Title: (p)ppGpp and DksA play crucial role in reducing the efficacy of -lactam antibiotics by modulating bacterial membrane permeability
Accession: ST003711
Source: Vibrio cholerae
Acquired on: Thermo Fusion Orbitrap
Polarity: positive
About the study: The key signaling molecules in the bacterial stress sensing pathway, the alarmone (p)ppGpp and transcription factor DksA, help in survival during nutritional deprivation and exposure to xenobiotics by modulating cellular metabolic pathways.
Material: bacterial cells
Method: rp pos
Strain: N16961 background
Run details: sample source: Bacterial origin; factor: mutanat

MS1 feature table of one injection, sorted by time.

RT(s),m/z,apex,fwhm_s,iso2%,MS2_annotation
515,453.3436,8.4e4,7,-,
522,213.1098,5.2e6,7,-,
522,191.1279,1.8e6,7,-,C9H19O4+
522,73.0286,4.0e5,7,-,
522,208.1544,3.2e5,7,-,C9H22NO4+
522,423.2354,1.4e5,5,-,
522,135.0653,1.0e5,7,-,
522,275.0803,9.7e4,7,-,
522,229.0837,6.9e4,7,-,
524,211.1330,1.0e6,7,-,C12H19O3+
524,233.1150,7.5e5,7,-,C12H18NaO3+
526,271.0941,1.1e5,7,-,
526,225.1097,6.9e4,11,-,
526,249.1123,5.6e4,7,-,
527,164.9845,1.0e5,89,-,
527,257.1359,7.1e4,9,-,
527,118.9791,6.6e4,149,-,
531,288.2533,6.1e4,5,-,C16H34NO3+
533,246.2428,1.0e5,9,-,C14H32NO2+
533,237.1097,4.2e4,5,-,
535,117.0911,1.2e5,30,-,
535,211.1693,4.1e4,12,-,
536,750.1884,1.4e5,7,-,
536,227.1253,8.1e4,7,-,
538,233.1512,8.0e4,11,-,
538,207.0991,6.0e4,7,-,
540,239.1983,6.7e5,254,1,
543,239.1617,9.1e4,238,-,
545,283.2244,2.0e5,156,-,C15H32NaO3+
545,298.2433,6.6e4,142,-,
545,221.1536,5.5e4,44,-,C14H21O2+
547,193.1587,1.3e5,9,-,C13H21O+
547,233.1512,9.7e4,9,-,C13H22NaO2+
549,245.0785,8.2e5,7,-,
549,162.0761,2.8e5,133,-,C6H12NO4+
549,223.0965,2.4e5,7,-,
549,177.0546,2.2e5,7,-,
549,149.0234,7.0e4,9,-,
549,358.2278,4.8e4,7,-,
549,97.1013,4.6e4,20,-,
549,301.1410,4.1e4,43,-,
551,213.1461,9.2e4,9,-,
552,268.1544,2.9e5,7,-,
552,273.1098,2.5e5,7,-,
552,274.2013,8.3e4,5,-,
552,309.2037,8.2e4,211,-,
552,101.0033,6.5e4,43,-,
552,191.1067,5.8e4,12,-,
552,136.0734,5.3e4,252,-,
552,213.0887,4.1e4,9,-,
552,283.1543,4.0e4,5,-,
554,228.1960,8.7e5,7,-,C13H26NO2+
554,282.2041,6.2e5,5,-,
554,297.2400,3.7e5,161,-,C16H34NaO3+
554,250.1778,1.8e5,5,-,
554,372.2435,7.9e4,5,-,
554,301.1047,6.9e4,7,-,
554,331.2228,6.5e4,5,-,
554,215.1254,5.4e4,154,-,
556,277.1411,5.1e5,7,-,C14H22NaO4+
556,255.1591,4.8e5,7,-,C14H23O4+
556,272.1856,2.1e5,5,-,C14H26NO4+
556,279.0934,5.9e4,9,-,
556,134.0813,4.5e4,145,-,
558,158.1540,5.0e5,7,-,C9H20NO+
558,193.1199,1.3e5,7,-,
558,180.1359,1.3e5,7,-,
558,171.1380,9.7e4,7,-,
558,247.1304,9.1e4,9,-,
559,409.1624,1.5e6,7,-,
559,404.2070,1.2e6,7,-,C22H30NO6+
559,387.1803,6.6e5,7,-,C22H27O6+
559,432.2381,1.5e5,7,-,
559,195.1379,5.1e4,9,-,
559,135.0805,4.5e4,7,-,
561,353.6397,1.3e5,5,-,
561,706.2719,7.8e4,5,-,
563,274.2742,3.7e6,5,-,
563,616.1769,1.1e5,5,-,
563,235.1694,7.6e4,7,-,
563,223.1693,4.0e4,16,-,
566,376.2597,5.9e7,7,2,C21H34N3O3+
566,398.2416,1.6e7,9,3,
566,393.2862,1.3e7,9,2,
566,773.4938,1.1e7,7,-,
566,421.3173,6.5e5,9,-,
566,476.1842,5.0e5,7,-,
566,449.3486,4.9e5,9,4,
566,460.2118,3.1e5,9,-,
566,230.2479,1.9e5,5,-,
566,414.2155,1.9e5,9,-,
566,456.2000,1.0e5,7,-,
566,216.6122,9.9e4,5,-,
566,374.3284,7.5e4,5,-,
566,912.5806,7.2e4,5,-,
566,466.1555,5.1e4,7,-,
566,466.2292,4.0e4,7,-,
568,537.3282,3.7e5,10,5,
568,483.2190,1.3e5,7,-,
568,672.4924,7.0e4,9,-,
568,465.3072,6.8e4,7,-,
568,658.4764,4.8e4,7,-,
568,225.1962,4.7e4,9,-,
568,477.2017,4.4e4,7,-,
570,241.1410,4.0e5,5,-,C11H22NaO4+
570,219.1591,1.2e5,7,-,
572,311.1853,2.2e5,5,-,
572,277.1799,1.6e5,7,-,C17H25O3+
572,333.1672,1.6e5,5,-,
572,251.1278,1.5e5,7,-,C14H19O4+
572,273.1097,1.4e5,7,-,
572,415.3168,4.0e4,7,-,
573,317.1723,4.0e5,7,-,
573,288.2897,2.1e5,7,-,
573,471.1309,9.1e4,7,-,
573,425.1570,4.8e4,7,-,
573,191.1278,4.1e4,69,-,C9H19O4+
575,304.3000,2.4e7,5,2,C21H38N [M]+
575,432.2025,2.8e5,5,-,
575,410.2205,2.3e5,5,-,
575,449.1489,1.8e5,7,-,
575,427.2472,1.4e5,5,-,
575,295.1905,1.3e5,5,-,
575,434.1996,9.6e4,5,-,
575,583.2552,9.4e4,7,-,
575,429.2443,4.8e4,5,-,
575,371.3156,4.4e4,27,-,
577,244.2635,5.4e4,11,-,
577,170.0965,4.7e4,9,-,
577,407.3018,4.2e4,9,-,
581,437.1937,1.8e6,7,-,
581,432.2383,1.7e6,7,-,
581,415.2117,1.0e6,7,-,
581,249.1849,2.2e5,9,-,C16H25O2+
581,460.2694,2.0e5,5,-,C26H38NO6+
581,149.0961,7.9e4,7,-,
581,290.2843,6.1e4,7,-,
581,203.1407,4.0e4,11,-,
582,195.1016,9.8e4,7,-,
584,239.1982,5.3e5,71,-,
584,239.1617,2.3e5,11,-,
584,233.1538,8.2e4,9,-,
584,273.1097,5.9e4,7,-,
584,244.2271,5.9e4,7,-,
584,412.3210,5.4e4,7,-,
586,369.3112,3.7e5,7,-,C21H41N2O3+
586,293.1748,1.7e5,7,-,C17H25O4+
586,315.1567,1.6e5,7,-,
586,387.1931,1.5e5,5,-,
586,272.2584,9.6e4,5,-,
588,256.2999,1.1e5,7,-,C17H38N+
588,213.1097,1.1e5,69,-,
588,228.1958,1.1e5,7,-,C13H26NO2+
588,296.2196,8.2e4,7,-,
588,451.3394,7.4e4,14,-,
588,215.1254,5.7e4,85,-,
588,286.2741,5.3e4,7,-,
589,414.2364,6.7e5,5,-,
589,392.2545,6.5e5,5,-,
589,297.2400,3.6e5,75,-,C16H34NaO3+
589,283.2243,1.9e5,78,-,C15H32NaO3+
589,179.1431,1.2e5,25,-,C12H19O+
589,316.3210,7.9e4,12,78,
589,101.0033,7.1e4,80,-,
589,270.2792,6.2e4,14,-,
589,185.1148,5.0e4,71,-,
591,343.2956,8.0e5,7,-,Lauramidopropyl betaine; C19H38N2O3 [M+H]+
591,341.0608,6.4e4,7,-,
593,243.1355,8.1e4,7,-,
593,221.1537,5.2e4,43,-,
595,332.3313,1.7e7,5,3,C23H42N [M]+
595,199.1693,5.3e5,9,-,C12H23O2+
595,221.1512,5.2e5,5,-,
595,181.1587,1.5e5,7,-,
595,261.1461,1.3e5,5,-,
595,765.4653,1.0e5,39,-,
595,770.5026,6.1e4,52,-,
595,134.0812,6.1e4,78,-,
597,203.1431,2.6e5,9,-,C14H19O+
597,747.5169,1.1e5,50,-,C40H76O10P+
597,251.1643,9.2e4,9,-,
597,225.1250,8.8e4,9,-,
597,287.2007,4.5e4,7,-,
597,760.5777,4.3e4,9,-,
598,301.1774,1.3e5,7,-,
598,296.2222,1.3e5,7,-,
598,716.5504,5.6e4,9,-,
600,672.5258,9.2e4,11,-,
600,677.4811,8.6e4,9,-,
600,299.1616,4.0e4,11,-,
602,235.1693,4.4e5,7,-,
602,457.3500,2.2e5,9,-,
602,277.1799,2.1e5,7,-,C17H25O3+
602,540.4471,1.6e5,9,-,
602,413.3239,1.6e5,9,-,
602,584.4734,1.5e5,7,-,
602,545.4025,1.5e5,9,-,
602,589.4287,1.5e5,7,-,
602,628.4996,1.2e5,9,-,C32H70NO10+
602,633.4549,1.1e5,9,-,
